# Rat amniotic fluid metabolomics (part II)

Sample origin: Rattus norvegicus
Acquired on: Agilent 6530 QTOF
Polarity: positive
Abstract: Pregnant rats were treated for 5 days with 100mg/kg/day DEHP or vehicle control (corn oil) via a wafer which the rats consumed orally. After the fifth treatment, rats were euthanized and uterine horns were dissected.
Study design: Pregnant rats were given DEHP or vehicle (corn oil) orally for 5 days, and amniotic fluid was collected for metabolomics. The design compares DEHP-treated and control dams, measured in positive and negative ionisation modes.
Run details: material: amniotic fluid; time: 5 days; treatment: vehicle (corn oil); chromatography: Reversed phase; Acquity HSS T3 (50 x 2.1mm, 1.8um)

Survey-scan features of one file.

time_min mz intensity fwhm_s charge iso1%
0.55 218.920 3.3e4 2 - -
0.55 359.164 2.6e4 3 - -
0.55 495.139 1.8e4 4 - -
0.55 573.241 1.5e4 3 1 36
0.56 527.250 3.1e4 2 - -
0.56 595.237 1.4e4 3 - -
0.61 83.004 3.2e4 2 - -
0.61 205.042 1.9e4 2 - -
0.61 102.036 1.3e4 3 - -
0.62 61.023 4.7e5 3 1 2
0.62 120.045 5.8e4 3 - -
0.62 121.051 5.5e4 3 - -
0.62 306.192 2.1e4 2 - -
0.62 74.043 1.7e4 3 - -
0.62 279.169 1.7e4 2 - -
0.63 249.134 1.2e5 2 - -
0.63 257.125 1.0e5 2 - -
0.63 320.208 4.3e4 3 - -
0.63 136.027 3.2e4 3 - -
0.64 132.056 6.3e5 2 1 5
0.64 154.037 1.0e5 3 - -
0.64 170.013 2.3e4 2 - -
0.64 90.036 2.0e4 4 - -
0.64 176.019 1.3e4 3 - -
0.64 138.032 1.6e5 2 1 7
0.64 160.014 3.8e4 2 - -
0.64 346.224 3.3e4 3 - -
0.65 116.051 1.4e6 2 1 6
0.65 70.049 2.7e5 2 1 5
0.65 303.206 1.3e4 3 1 22
0.67 287.183 2.8e4 3 - -
0.71 215.011 3.0e5 3 1 7
0.71 236.992 7.7e4 3 1 7
0.71 175.113 4.6e4 5 - -
0.71 451.003 2.2e4 3 - -
0.71 429.020 2.1e4 3 - -
0.71 258.974 1.6e4 3 - -
0.71 472.983 1.3e4 3 - -
0.73 147.072 2.5e4 9 - -
0.74 147.106 3.1e4 5 - -
0.79 135.004 3.1e4 3 - -
0.79 147.110 2.8e4 19 - -
0.79 194.022 1.8e4 7 - -
0.80 160.130 1.5e4 5 1 14
0.83 130.049 2.3e5 3 1 6
0.83 84.044 2.2e4 3 1 6
0.83 259.091 1.2e4 3 - -
0.83 174.016 1.2e4 3 - -
0.85 118.085 1.8e6 6 1 6
0.85 72.080 1.3e6 6 1 5
0.85 55.054 3.0e4 6 - -
0.85 140.066 2.3e4 7 1 7
0.89 189.123 1.5e4 3 - -
0.89 130.084 6.2e4 5 1 8
0.89 204.120 4.5e4 5 1 12
0.89 148.095 3.5e4 5 1 9
0.91 453.172 1.5e4 3 - -
0.92 455.188 7.3e4 3 1 23
0.92 112.049 5.2e4 4 1 7
0.92 477.170 2.3e4 3 1 23
0.92 407.190 2.0e4 4 1 23
0.92 228.096 1.9e4 5 - -
0.93 250.078 2.2e4 8 1 12
0.93 385.208 1.3e4 4 1 21
0.94 158.116 2.7e5 4 1 9
0.94 180.098 2.6e4 5 1 12
0.94 337.208 1.4e4 4 1 19
0.94 173.040 1.4e4 5 - -
0.95 172.038 3.0e4 16 - -
0.96 150.057 2.2e6 6 1 7
0.96 133.031 3.6e5 6 1 6
0.96 104.052 2.1e5 6 1 5
0.96 204.062 5.6e4 7 - -
0.96 166.057 1.9e4 8 - -
0.96 56.049 1.9e4 7 - -
0.96 102.054 1.3e4 7 - -
0.97 184.083 1.6e4 7 - -
0.99 154.046 2.5e4 4 - -
1.00 132.075 1.5e4 9 - -
1.01 280.138 1.8e4 5 1 13
1.02 215.015 1.0e5 4 1 7
1.04 254.148 1.5e4 8 - -
1.08 137.048 2.5e4 3 1 14
1.09 123.055 3.3e5 5 1 7
1.09 159.026 1.5e4 5 1 9
1.15 166.065 2.3e4 9 - -
1.18 130.049 1.1e5 5 1 6
1.18 152.031 2.3e4 4 - -
1.19 129.051 1.3e5 14 - -
1.20 255.133 2.2e4 7 1 17
1.23 154.046 2.8e4 5 1 7
1.23 148.096 1.5e4 15 - -
1.24 171.147 3.4e4 7 1 11
1.29 182.079 3.1e6 6 1 11
1.29 165.052 5.2e5 6 1 9
1.29 136.073 2.3e5 6 1 10
1.29 204.061 7.8e4 6 1 12
1.29 123.043 2.5e4 6 1 7
1.29 147.042 1.8e4 6 1 10
1.29 218.136 1.4e4 6 - -
1.29 119.047 1.3e4 6 - -
1.32 126.064 3.2e4 7 1 9
1.33 242.112 1.5e4 7 1 16
1.33 264.094 1.4e4 5 1 16
1.39 69.070 1.3e4 10 - -
1.42 402.127 2.4e4 6 1 22
1.46 86.097 3.0e6 15 1 6
1.46 154.084 6.4e4 13 1 8
1.47 132.102 6.6e6 14 1 8
1.47 432.238 3.5e4 10 - -
1.54 133.208 3.2e4 9 - -
1.60 218.139 1.4e4 4 1 12
1.65 131.075 1.0e5 5 - -
1.74 169.049 1.5e4 7 - -
1.75 268.104 9.5e4 7 - -
1.75 154.050 4.6e4 9 - -
1.75 269.103 1.5e4 7 1 17
1.78 153.066 9.3e4 10 - -
1.79 175.048 8.7e4 13 1 9
1.80 137.046 2.5e4 6 1 10
1.80 168.063 1.9e4 5 - -
1.81 291.071 1.4e4 5 1 13
1.84 162.059 1.3e6 7 1 8
1.88 294.155 2.3e4 13 1 14
1.89 182.080 1.3e4 7 - -
1.90 141.959 1.7e4 45 - -
1.98 279.101 2.4e4 8 1 14
2.06 169.047 1.3e4 4 - -
2.09 297.102 1.5e4 4 1 16
2.09 247.129 4.3e4 8 1 13
2.15 192.066 8.0e4 8 1 13
2.16 209.093 3.0e5 9 1 11
2.24 173.078 1.4e4 10 - -
2.24 367.151 3.9e4 7 1 21
2.29 125.986 6.3e4 43 - -
2.31 84.960 2.5e4 43 1 2
2.34 279.101 2.8e4 4 1 13
2.44 369.079 1.2e4 8 1 20
2.45 247.093 2.3e4 4 1 13
2.46 166.052 7.8e6 8 1 12
2.46 188.033 1.4e5 8 1 10
2.46 103.023 1.8e4 8 1 10
2.46 210.014 1.4e4 7 1 13
2.46 250.003 1.3e4 9 1 15
2.47 120.048 1.7e6 8 1 9
2.47 149.025 7.1e4 8 1 11
2.47 534.166 5.3e4 6 1 32
2.47 131.015 4.9e4 8 1 12
2.47 556.148 1.5e4 6 1 36
2.60 141.954 1.5e4 3 - -
2.61 132.101 2.2e4 56 - -
2.77 232.154 9.3e4 7 1 12
2.79 311.125 2.2e4 4 1 18
2.84 141.959 1.7e4 153 - -
3.26 258.067 3.6e4 15 - -
3.26 384.115 1.3e4 6 1 16
3.27 220.118 1.2e6 9 1 10
3.27 242.100 7.3e5 13 1 10
3.27 461.212 3.1e5 10 1 20
3.27 477.177 1.4e5 5 1 21
3.27 129.537 1.1e5 15 1 2
3.27 239.092 9.4e4 7 2 19
3.27 483.193 1.4e4 9 1 22
3.28 150.050 6.4e4 15 2 13
3.28 130.038 1.2e4 15 - -
3.40 157.084 4.6e4 5 1 7
3.44 146.117 2.4e4 6 - -
3.50 226.106 1.3e4 9 - -
3.55 132.096 1.2e4 5 - -
3.56 159.092 1.7e4 7 - -
3.57 205.098 2.4e6 7 1 14
3.57 188.071 1.1e6 7 - -
3.57 189.070 5.2e5 6 1 10
3.57 227.080 7.8e4 8 1 15
3.57 409.188 6.3e4 6 1 26
3.57 207.217 6.2e4 2 - -
3.58 204.123 2.7e4 6 - -
3.58 146.061 1.4e4 7 - -
3.65 384.116 1.3e4 4 1 21
3.71 139.073 5.1e4 5 1 10
3.76 157.084 8.1e4 6 1 8
3.86 220.120 2.7e5 4 1 12
3.86 242.101 1.6e4 5 1 11
3.90 207.109 1.8e4 6 - -
4.13 195.113 1.2e4 6 1 14
4.30 210.044 1.4e4 8 - -
4.37 147.058 1.4e4 5 1 14
4.45 136.073 1.3e5 5 1 7
4.45 114.092 6.1e4 5 1 11
4.45 249.158 1.2e4 4 - -
4.47 298.098 6.6e4 4 1 16
4.56 246.171 2.9e4 5 1 16
4.58 261.145 1.3e5 11 1 13
4.70 210.044 2.5e4 7 1 10
4.85 183.099 1.2e4 9 - -
5.03 295.130 7.4e4 11 1 15
5.10 84.960 4.2e4 113 1 2
5.15 125.987 1.2e5 112 - -
5.23 263.127 2.8e4 5 1 17
5.26 201.065 1.3e4 5 1 11
5.29 121.051 8.8e5 8 1 7
5.30 139.061 8.5e5 8 1 8
5.31 138.063 1.4e4 8 - -
5.59 197.131 1.8e4 5 1 14
5.65 413.144 2.5e4 5 1 19
6.28 245.097 1.4e4 6 1 13
6.46 251.104 2.6e4 7 1 15
6.63 197.116 1.2e5 4 1 9
7.68 211.144 1.8e4 5 1 14
7.74 146.061 1.3e4 5 1 16
8.35 497.926 2.0e4 4 3 82
8.51 431.103 2.0e4 9 1 26
8.51 203.079 1.9e4 8 - -
8.51 271.081 1.3e4 4 - -
8.52 285.149 1.2e5 5 1 19
8.52 712.265 9.8e4 4 2 85
8.52 267.139 7.9e4 5 1 20
8.52 182.565 7.2e4 8 2 23
8.52 239.143 3.0e4 6 1 18
8.52 364.177 2.9e4 6 1 21
8.52 386.636 2.7e4 6 2 51
8.52 329.140 4.7e5 5 1 20
8.52 283.134 2.2e5 5 1 19
8.52 311.129 2.0e5 5 1 21
8.52 715.275 1.7e5 4 1 43
8.52 369.132 1.2e5 6 1 22
8.52 539.194 6.9e4 5 2 61
8.52 366.124 6.7e4 6 2 45
8.52 343.155 3.9e4 5 1 24
8.52 234.079 3.7e4 8 2 26
8.52 265.123 1.5e4 5 1 22
8.54 212.085 1.6e4 8 - -
8.54 213.566 1.4e4 8 - -
8.92 235.088 1.9e4 5 2 30
8.93 331.155 4.2e4 5 1 23
8.93 303.160 2.8e4 5 1 21
8.93 285.149 1.2e4 5 1 21
10.06 185.115 2.5e4 5 1 10
10.23 229.142 9.1e4 5 1 11
10.23 207.159 1.3e4 5 1 13
10.38 229.142 8.4e4 5 1 11
11.16 217.048 2.4e4 5 1 13
14.16 209.116 1.2e4 7 1 15
14.17 241.142 2.5e4 7 1 13
14.50 214.180 1.7e4 6 1 16
14.51 268.189 3.8e4 6 1 16
14.51 236.163 2.9e4 7 1 16
14.53 331.206 1.6e4 5 1 19
14.64 213.147 4.5e4 7 1 12
14.70 238.178 3.6e4 5 1 16
15.01 245.080 2.1e4 5 - -
15.27 158.154 1.7e4 6 1 13
15.27 180.136 1.6e4 6 1 15
15.30 172.977 2.0e4 744 - -
15.85 266.174 3.1e4 5 1 18
15.85 244.191 2.1e4 5 1 19
15.85 226.180 1.5e4 5 1 20
16.16 282.205 2.1e5 6 1 15
16.16 228.196 1.2e5 6 1 16
16.17 250.178 1.1e5 7 1 15
17.03 274.275 1.7e4 5 1 20
17.07 141.959 3.4e4 751 - -
17.32 333.168 3.1e4 5 1 20
17.32 311.186 1.5e4 5 1 20
17.35 273.147 1.4e4 5 1 18
17.56 172.170 1.9e4 5 1 13
17.71 230.248 1.4e4 6 1 19
17.99 239.162 6.5e4 5 1 14
18.17 239.162 3.1e4 5 1 13
18.20 337.106 8.1e4 5 1 21
18.30 616.178 8.1e4 5 1 41
18.39 238.112 1.3e4 5 - -
18.45 437.195 4.1e4 5 1 27
18.70 296.221 2.6e4 6 1 19
18.81 373.163 1.5e4 5 1 24
18.86 249.183 3.5e4 5 1 18
18.86 310.236 1.4e4 7 - -
18.94 519.331 1.3e4 5 1 40
19.12 249.183 3.5e4 5 1 17
19.20 158.998 1.4e4 577 - -
19.39 331.189 2.0e4 5 1 23
19.53 273.183 1.7e4 5 1 20
19.55 503.335 5.1e4 5 1 32
19.55 445.332 4.8e4 5 1 31
19.55 565.306 1.8e4 5 1 33
19.62 291.196 1.8e4 5 1 19
19.63 331.189 5.1e4 5 1 21
19.72 235.169 2.6e4 5 1 18
19.89 481.354 3.9e5 5 1 30
19.89 503.336 2.3e5 5 1 30
19.89 983.680 1.2e5 4 1 61
19.89 565.306 9.7e4 5 1 32
19.89 606.332 4.7e4 6 1 37
19.99 332.332 2.4e4 5 1 25
20.07 399.179 7.8e4 5 1 23
20.07 377.197 1.7e4 5 1 28
20.09 249.185 1.6e4 5 1 18
20.36 332.331 2.0e4 6 1 28
20.50 365.137 2.1e4 9 1 23
20.55 300.290 2.1e4 5 1 22
20.57 355.227 1.4e4 5 1 25
20.60 289.154 1.3e4 3 - -
20.67 301.142 1.8e5 5 1 17
20.67 279.161 2.2e4 5 - -
20.73 289.155 1.4e4 4 1 15
20.76 335.126 9.1e4 4 1 21
20.84 301.142 2.2e5 4 1 18
20.84 279.161 2.3e4 5 1 19
20.84 205.086 1.4e4 4 1 15
21.13 293.209 1.5e4 6 1 19
21.21 281.210 1.4e4 3 - -
21.26 372.346 1.8e4 4 1 24
21.36 295.224 1.3e4 5 1 23
21.37 269.209 6.7e4 4 1 16
21.48 313.235 1.7e4 4 1 17
21.52 315.193 2.1e4 4 1 21
21.57 468.309 7.5e4 4 1 25
21.57 253.632 6.9e4 4 2 26
21.57 490.290 3.8e4 4 1 27
21.60 358.369 1.3e4 3 1 25
21.62 214.217 2.4e4 3 1 15
21.66 494.324 1.7e4 4 1 25
21.66 266.639 1.5e4 4 1 8
21.71 309.205 2.0e6 4 1 18
21.71 199.170 1.4e5 4 1 13
21.71 111.117 1.2e5 4 1 8
21.71 371.176 7.3e4 3 1 18
21.71 595.419 6.2e4 3 1 36
21.71 183.602 3.6e4 4 2 20
21.71 256.086 3.3e4 4 - -
21.71 215.059 3.0e4 4 1 9
21.71 69.071 2.4e4 4 1 7
21.71 306.198 2.3e4 3 2 38
21.71 287.222 2.2e4 4 1 19
21.71 304.249 2.0e4 4 - -
21.71 332.280 1.6e4 4 - -
21.71 325.179 1.5e4 3 1 20
21.71 204.115 1.4e4 4 2 23
21.71 389.148 1.2e4 4 1 25
21.72 369.384 1.7e4 5 1 29
21.77 280.159 3.7e4 3 - -
21.77 290.639 1.6e4 3 - -
21.77 542.325 1.5e4 3 1 32
21.77 239.133 1.4e4 4 - -
21.77 339.160 1.3e4 3 1 21
21.77 400.379 2.8e4 4 1 27
21.77 385.379 2.2e4 3 1 28
21.77 540.307 1.2e4 4 1 33
21.78 278.640 2.6e4 4 2 29
21.78 518.325 2.5e4 4 1 31
21.83 494.326 1.3e5 4 1 26
21.83 266.640 1.1e5 8 2 28
21.83 516.308 8.9e4 4 1 27
21.89 609.340 6.8e4 3 1 36
21.95 520.340 7.9e4 3 1 29
21.95 279.647 7.0e4 3 2 29
21.95 542.321 5.5e4 4 1 29
21.95 341.266 1.4e4 5 1 21
21.98 544.341 1.7e5 3 1 30
21.98 566.323 1.4e5 3 1 32
21.98 291.648 1.4e5 3 2 31
21.98 568.337 2.7e4 3 1 33
21.98 482.325 1.7e4 3 1 26
21.98 504.307 1.7e4 3 1 27
21.98 260.640 1.4e4 3 2 32
21.98 300.634 1.2e4 3 2 41
21.98 303.648 1.8e4 3 2 32
21.98 590.323 1.8e4 3 1 34
21.99 385.293 1.5e5 5 1 23
22.00 502.294 4.2e4 3 1 27
22.00 270.624 2.9e4 3 2 29
22.01 526.294 3.9e4 3 1 31
22.01 282.624 2.8e4 3 2 33
22.03 429.320 4.9e5 5 1 23
22.03 223.146 2.7e4 5 2 26
22.03 407.337 2.4e4 5 1 24
22.03 424.363 1.6e4 5 1 26
22.03 491.290 2.4e4 5 1 25
22.04 321.240 6.9e4 3 1 22
22.04 305.245 1.8e4 23 1 24
22.04 281.247 1.6e4 3 - -
22.05 473.346 4.4e5 5 1 25
22.05 245.159 3.8e4 4 2 34
22.05 535.316 2.9e4 4 1 30
22.05 451.363 2.4e4 5 1 28
22.06 468.390 2.8e4 5 1 24
22.06 267.172 2.1e4 4 2 32
22.06 579.341 1.6e4 4 - -
22.07 512.416 1.9e4 5 1 30
22.08 542.321 2.6e5 4 1 28
22.08 517.372 2.3e5 5 1 26
22.08 279.648 1.8e5 4 2 28
22.08 539.315 3.2e4 5 2 63
22.08 104.107 3.0e4 5 1 7
22.08 288.634 1.7e4 4 - -
22.08 495.389 1.3e4 5 1 41
22.08 604.292 1.3e4 4 1 55
22.08 520.341 5.3e5 4 1 29
22.08 551.313 1.1e5 3 2 64
22.08 822.979 2.7e4 3 2 91
